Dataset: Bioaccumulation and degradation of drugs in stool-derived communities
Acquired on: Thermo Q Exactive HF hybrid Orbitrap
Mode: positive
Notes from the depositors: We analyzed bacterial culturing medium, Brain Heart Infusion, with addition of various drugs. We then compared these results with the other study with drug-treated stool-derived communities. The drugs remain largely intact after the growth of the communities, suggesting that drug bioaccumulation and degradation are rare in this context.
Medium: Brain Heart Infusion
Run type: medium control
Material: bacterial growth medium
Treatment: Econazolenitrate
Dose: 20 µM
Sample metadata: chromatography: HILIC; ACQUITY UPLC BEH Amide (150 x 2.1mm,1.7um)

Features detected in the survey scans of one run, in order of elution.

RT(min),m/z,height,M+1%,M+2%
2.21,170.092,7.2e5,-,-
2.21,441.223,7.2e5,34,-
2.21,172.956,6.9e5,-,-
2.21,351.202,6.6e5,-,-
2.21,302.171,6.5e5,-,-
2.21,181.072,6.3e5,-,-
2.21,317.171,6.2e5,-,-
2.21,135.030,5.5e5,-,-
2.21,477.271,5.1e5,-,-
2.21,441.246,4.7e5,-,-
2.21,720.382,4.6e5,-,-
2.21,339.167,4.3e5,-,-
2.21,70.066,3.9e5,-,-
2.21,228.135,3.9e5,-,-
2.21,394.177,3.6e5,-,-
2.21,251.114,3.5e6,11,-
2.21,404.133,2.7e6,18,-
2.21,185.129,2.3e6,16,-
2.21,239.139,2.1e6,-,-
2.21,604.346,1.9e6,29,-
2.21,209.129,1.7e6,-,-
2.21,271.165,1.5e6,-,-
2.21,240.171,1.5e6,-,-
2.21,335.146,1.1e6,-,-
2.21,258.134,8.2e5,-,-
2.21,358.209,8.2e5,-,-
2.21,232.129,6.3e5,-,-
2.21,185.092,6.2e5,-,-
2.21,236.059,5.7e5,-,-
2.21,145.134,5.5e5,-,-
2.21,123.055,5.4e5,-,-
2.21,298.228,4.8e5,-,-
2.21,507.209,4.8e5,-,-
2.21,273.156,4.1e5,-,-
2.21,264.244,3.8e5,-,-
2.21,266.114,3.7e5,-,-
2.21,274.140,3.3e5,-,-
2.22,689.435,3.1e6,36,11
2.22,358.143,2.5e6,15,-
2.22,235.075,1.8e6,-,-
2.22,140.082,1.1e6,-,-
2.22,484.313,1.0e6,-,-
2.22,429.235,9.0e5,-,-
2.22,199.108,6.4e5,-,-
2.22,250.119,6.1e5,-,-
2.22,279.668,5.8e5,-,-
2.22,132.572,5.1e5,-,-
2.22,183.076,4.7e5,-,-
2.22,188.139,4.5e5,-,-
2.22,373.245,3.7e5,-,-
2.22,552.280,3.6e5,-,-
2.22,132.575,3.4e5,-,-
2.22,373.151,3.3e5,-,-
2.23,344.182,2.9e6,16,-
2.23,345.221,1.6e6,38,-
2.23,225.124,1.6e6,-,-
2.23,317.182,1.2e6,17,-
2.23,217.118,7.9e5,-,-
2.23,653.340,4.9e5,44,-
2.23,291.134,4.5e5,-,-
2.23,470.261,4.3e5,-,-
2.23,338.182,2.2e6,17,-
2.23,203.129,1.2e6,-,-
2.23,232.168,8.9e5,-,-
2.23,162.076,8.7e5,-,-
2.23,193.097,7.4e5,-,-
2.23,228.123,7.3e5,-,-
2.23,219.098,5.9e5,-,-
2.23,483.287,4.0e5,55,-
2.23,189.123,3.8e5,-,-
2.23,318.166,3.3e5,-,-
2.24,343.188,3.2e6,16,14
2.24,419.232,2.1e6,27,-
2.24,233.103,1.7e6,-,-
2.24,329.150,1.2e6,-,-
2.24,474.235,1.0e6,37,-
2.24,334.140,6.9e5,-,-
2.24,226.119,6.3e5,-,-
2.24,171.113,5.5e5,-,-
2.24,303.211,4.6e5,-,-
2.24,499.057,4.5e5,-,-
2.24,272.124,4.2e5,-,-
2.24,136.076,3.8e5,-,-
2.24,707.076,3.4e5,-,-
2.25,713.068,3.4e6,12,74
2.25,63.540,3.2e6,-,-
2.25,711.070,2.7e6,11,-
2.25,132.066,2.5e6,-,-
2.25,717.062,1.6e6,-,-
2.25,146.081,1.4e6,-,-
2.25,709.073,1.4e6,-,-
2.25,279.098,1.2e6,-,-
2.25,157.108,1.2e6,-,-
2.25,338.050,6.7e5,-,-
2.25,719.058,6.3e5,-,-
2.25,444.057,5.1e5,-,-
2.25,446.054,3.8e5,-,-
2.25,496.276,3.8e5,-,-
2.25,497.060,3.6e5,-,-
2.25,448.051,3.3e5,-,-
2.25,202.082,2.7e6,-,-
2.25,160.108,2.4e6,-,-
2.25,247.108,2.3e6,-,-
2.25,185.056,9.9e5,-,-
2.25,445.302,3.4e5,-,-
2.26,375.191,1.2e6,-,-
2.26,332.128,7.2e5,-,-
2.26,257.150,6.9e5,-,-
2.26,86.909,5.3e5,-,-
2.26,213.087,4.5e5,-,-
2.26,180.102,3.5e5,-,-
2.27,279.138,4.6e6,10,-
2.27,273.192,1.8e6,-,-
2.27,490.276,1.1e6,-,-
2.27,199.072,1.0e6,-,-
2.27,159.124,1.0e6,-,-
2.27,130.050,8.0e5,-,-
2.27,371.193,7.2e5,-,-
2.27,249.124,5.8e5,-,-
2.27,395.229,3.8e5,-,-
2.27,229.064,4.7e6,-,-
2.27,141.102,4.2e6,-,-
2.27,227.139,3.5e6,-,-
2.27,216.098,2.9e6,-,-
2.27,196.097,2.4e6,-,-
2.27,408.224,2.1e6,-,-
2.27,210.101,1.5e6,-,-
2.27,287.172,1.4e6,-,-
2.27,63.790,1.3e6,-,-
2.27,84.912,1.0e6,-,-
2.27,235.144,9.2e5,-,-
2.27,110.072,8.9e5,-,-
2.27,417.217,7.8e5,-,-
2.27,288.156,6.6e5,-,-
2.27,368.218,5.9e5,-,-
2.27,213.160,4.9e5,-,-
2.27,223.107,4.7e5,-,-
2.27,427.207,4.6e5,-,-
2.27,212.139,3.6e5,-,-
2.27,321.156,3.5e5,-,-
2.28,260.143,3.3e6,-,-
2.28,84.081,2.1e6,-,-
2.28,477.238,1.8e6,-,-
2.28,114.893,1.6e6,-,-
2.28,269.126,9.4e5,-,-
2.28,601.334,7.8e5,-,-
2.28,359.229,7.6e5,-,-
2.28,272.161,7.0e5,-,-
2.28,553.335,2.0e6,-,-
2.28,332.218,1.6e6,-,-
2.28,515.194,1.4e6,-,-
2.28,215.139,1.3e6,-,-
2.28,96.310,1.1e6,-,-
2.28,96.312,9.0e5,-,-
2.28,105.799,6.8e5,-,-
2.28,211.144,5.6e5,-,-
2.29,210.129,3.9e6,-,-
2.29,146.060,3.7e6,-,-
2.29,144.081,2.8e6,-,-
2.29,159.092,2.4e6,-,-
2.29,145.108,2.1e6,-,-
2.29,206.095,1.9e6,-,-
2.29,207.113,1.8e6,-,-
2.29,132.081,1.8e6,-,-
2.29,190.086,1.8e6,-,-
2.29,77.039,1.2e6,-,-
2.29,166.688,1.2e6,-,-
2.29,165.488,1.1e6,-,-
2.29,119.073,8.1e5,-,-
2.29,165.079,5.9e5,-,-
2.30,484.044,3.4e6,-,-
2.30,499.199,2.9e6,24,-
2.30,664.191,2.9e6,-,-
2.30,91.055,2.9e6,-,-
2.30,315.931,2.0e6,-,-
2.30,315.182,2.0e6,-,-
2.30,545.118,1.5e6,-,-
2.30,353.137,1.5e6,-,-
2.30,121.078,1.4e6,-,-
2.30,537.155,1.0e6,-,-
2.30,240.146,6.3e5,-,-
2.30,486.043,6.0e5,-,-
2.30,457.197,4.1e6,-,-
2.30,528.995,3.3e6,-,-
2.30,399.260,2.0e6,-,-
2.30,591.291,1.9e6,32,-
2.30,130.065,1.9e6,-,-
2.30,327.958,1.4e6,-,-
2.30,602.366,1.1e6,-,-
2.30,317.928,1.0e6,-,-
2.30,314.207,9.6e5,-,-
2.30,60.499,9.6e5,-,-
2.30,60.500,8.8e5,-,-
2.30,364.970,8.3e5,-,-
2.30,629.246,8.1e5,-,-
2.30,399.892,7.3e5,-,-
2.30,554.338,6.1e5,-,-
2.31,282.049,3.6e6,-,-
2.31,409.921,3.4e6,-,-
2.31,206.886,3.4e6,-,-
2.31,252.046,2.2e6,-,-
2.31,124.923,2.1e6,-,-
2.31,437.216,2.0e6,-,-
2.31,404.135,1.7e6,-,-
2.31,331.117,1.5e6,-,-
2.31,244.093,1.4e6,-,-
2.31,112.051,1.4e6,-,-
2.31,201.089,8.9e5,-,-
2.31,394.209,8.1e5,-,-
2.31,79.990,7.4e5,-,-
2.32,131.118,4.7e6,17,-
2.32,290.847,4.4e6,-,-
2.32,411.049,2.2e6,-,-
2.32,471.201,1.9e6,-,-
2.32,301.095,1.3e6,-,-
2.32,117.102,9.5e5,-,-
2.32,150.058,7.4e5,-,-
2.32,488.096,6.6e5,-,-
2.32,377.064,3.5e6,-,-
2.32,433.245,2.4e6,-,-
2.32,427.219,1.9e6,-,-
2.32,302.150,1.6e6,-,-
2.32,465.175,1.4e6,-,-
2.32,293.973,1.4e6,-,-
2.32,114.092,1.1e6,-,-
2.32,377.935,1.1e6,-,-
2.32,403.149,9.9e5,-,-
2.32,459.898,9.7e5,-,-
2.32,249.127,9.2e5,-,-
2.33,375.937,3.8e6,-,-
2.33,524.308,2.2e6,-,-
2.33,87.094,1.5e6,-,-
2.33,345.184,1.3e6,-,-
2.33,461.026,1.2e6,-,-
2.33,558.313,9.9e5,-,-
2.33,543.859,7.6e5,-,-
2.33,75.032,7.4e5,-,-
2.33,294.228,5.0e5,-,-
2.34,265.112,4.0e6,-,-
2.34,173.129,3.1e6,-,-
2.34,131.677,2.4e6,-,-
2.34,132.528,2.3e6,-,-
2.34,242.161,2.0e6,-,-
2.34,195.161,1.6e6,-,-
2.34,227.152,1.3e6,-,-
2.34,469.188,8.7e5,-,-
2.34,441.234,8.0e5,-,-
2.34,442.267,7.5e5,-,-
2.34,209.128,2.6e6,-,-
2.34,131.678,2.0e6,-,-
2.34,431.232,1.6e6,-,-
2.34,305.067,1.4e6,-,-
2.34,391.208,8.5e5,-,-
2.34,264.111,8.2e5,-,-
2.35,295.165,2.5e6,-,-
2.35,300.042,2.4e6,-,-
2.35,548.307,7.8e5,-,-
2.35,359.229,7.5e5,-,-
2.35,334.179,6.6e5,-,-
2.35,586.264,4.6e5,-,-
2.36,227.139,1.6e6,-,-
2.36,618.259,1.5e6,-,-
2.36,146.165,1.3e6,-,-
2.36,171.113,1.0e6,-,-
2.36,569.771,9.1e5,-,-
2.36,327.143,6.8e5,-,-
2.36,607.381,6.6e5,-,-
2.36,626.307,6.4e5,-,-
2.36,669.301,5.9e5,-,-
2.36,330.166,3.9e6,-,-
2.36,203.223,3.4e6,-,-
2.36,326.148,3.2e6,-,-
2.36,69.070,2.7e6,-,-
2.36,196.097,1.7e6,-,-
2.36,588.351,1.7e6,30,-
2.36,230.152,1.3e6,-,-
2.36,360.192,1.3e6,-,-
2.36,631.345,1.2e6,-,-
2.36,711.361,1.2e6,97,-
2.36,550.793,1.2e6,72,-
2.36,370.174,1.1e6,-,-
2.36,562.290,7.5e5,-,-
2.36,286.140,7.2e5,-,-
2.36,213.124,6.9e5,-,-
2.36,333.121,5.8e5,-,-
2.37,144.102,3.3e6,-,-
2.37,182.081,2.9e6,-,-
2.37,461.261,1.8e6,-,-
2.37,368.122,1.7e6,-,-
2.37,233.044,1.6e6,-,-
2.37,270.156,1.4e6,-,-
2.37,239.114,1.0e6,-,-
2.37,384.190,9.1e5,-,-
2.37,196.181,8.5e5,-,-
2.37,618.361,4.9e5,-,-
2.38,322.176,4.5e6,-,-
2.38,132.111,3.7e6,-,-
2.38,360.132,2.8e6,-,-
2.38,132.112,2.5e6,-,-
2.38,212.139,2.1e6,-,-
2.38,160.097,1.8e6,-,-
2.38,356.159,1.4e6,-,-
2.38,479.298,1.2e6,-,-
2.38,404.158,5.5e5,-,-
2.38,403.255,5.2e5,-,-
2.38,313.128,4.1e6,-,-
2.38,132.131,4.0e6,-,-
2.38,346.234,2.7e6,-,-
2.38,318.203,2.1e6,-,-
2.38,839.449,2.0e6,-,-
2.38,614.307,2.0e6,-,-
2.38,358.120,1.9e6,-,-
2.38,87.094,1.5e6,-,-
2.38,751.366,8.7e5,-,-
2.38,80.050,8.1e5,-,-
2.39,553.299,4.5e6,-,-
2.39,275.171,4.4e6,-,-
2.39,329.182,3.6e6,-,-
2.39,320.164,2.7e6,-,-
2.39,617.329,2.2e6,-,-
2.39,547.297,1.9e6,-,-
2.39,859.396,1.6e6,-,-
2.39,221.092,1.2e6,-,-
2.39,102.055,9.8e5,-,-
2.40,249.127,4.3e6,-,-
2.40,104.071,2.3e6,-,-
2.40,257.148,2.2e6,-,-
2.40,821.440,2.2e6,-,-
2.40,200.165,8.7e5,-,-
2.41,443.286,3.2e6,-,-
2.41,255.134,7.0e5,-,-
2.41,140.068,2.5e6,-,-
2.42,326.208,3.0e6,-,-
2.42,70.066,2.9e6,-,-
2.42,417.271,1.5e6,-,-
2.43,326.148,3.7e6,-,-
2.43,600.246,3.2e6,-,-
2.43,292.166,3.1e6,-,-
2.43,673.296,2.6e6,-,-
2.43,117.728,2.4e6,-,-
2.43,97.076,2.2e6,-,-
2.43,405.271,2.1e6,-,-
2.43,300.192,2.0e6,-,-
2.43,64.038,1.2e6,-,-
2.43,231.171,9.9e5,-,-
2.44,213.123,4.6e6,15,-
2.44,208.181,4.6e6,-,-
2.44,805.392,2.4e6,-,-
2.44,224.140,2.0e6,-,-
2.44,510.329,2.0e6,-,-
2.44,553.335,1.9e6,-,-
2.44,876.400,1.8e6,-,-
2.44,814.456,1.6e6,-,-
2.44,389.240,1.4e6,-,-
2.44,392.230,1.3e6,-,-
2.44,371.193,1.0e6,-,-
2.44,102.055,4.8e6,-,-
2.44,747.339,3.2e6,40,-
2.44,276.134,3.0e6,-,-
2.44,518.265,1.9e6,-,-
2.44,243.109,1.7e6,-,-
2.44,450.245,1.6e6,-,-
2.44,554.333,1.4e6,-,-
2.44,87.027,1.3e6,-,-
2.44,106.049,1.3e6,-,-
2.44,100.076,1.0e6,-,-
2.44,345.214,9.9e5,-,-
2.44,151.055,9.8e5,-,-
2.44,166.053,9.7e5,-,-
2.44,150.574,7.1e5,-,-
2.45,151.058,3.5e6,-,-
2.45,195.161,2.6e6,-,-
2.45,242.114,2.1e6,-,-
2.45,146.081,1.9e6,-,-
2.45,417.213,1.8e6,-,-
2.45,230.158,1.6e6,-,-
2.45,61.011,1.5e6,-,-
2.45,320.162,1.4e6,-,-
2.45,141.082,1.4e6,-,-
2.45,401.287,1.2e6,-,-
2.45,357.177,1.0e6,-,-
2.45,736.431,9.7e5,-,-
2.45,157.102,8.7e5,-,-
2.45,314.208,7.8e5,-,-
2.45,241.155,7.2e5,-,-
2.45,134.031,4.8e5,-,-
2.45,235.119,3.9e5,-,-
2.45,657.247,3.9e5,-,-
2.46,796.364,2.2e6,46,-
2.46,221.092,2.0e6,-,-
2.46,306.147,1.2e6,-,-
2.46,126.103,1.0e6,-,-
2.46,364.189,4.7e5,-,-
2.46,706.323,4.4e5,-,-
2.46,403.255,3.9e5,-,-
2.46,272.197,3.7e5,-,-
2.46,267.134,4.8e6,16,-
2.46,72.488,2.5e6,-,-
2.46,163.098,1.1e6,-,-
2.46,217.118,5.8e5,-,-
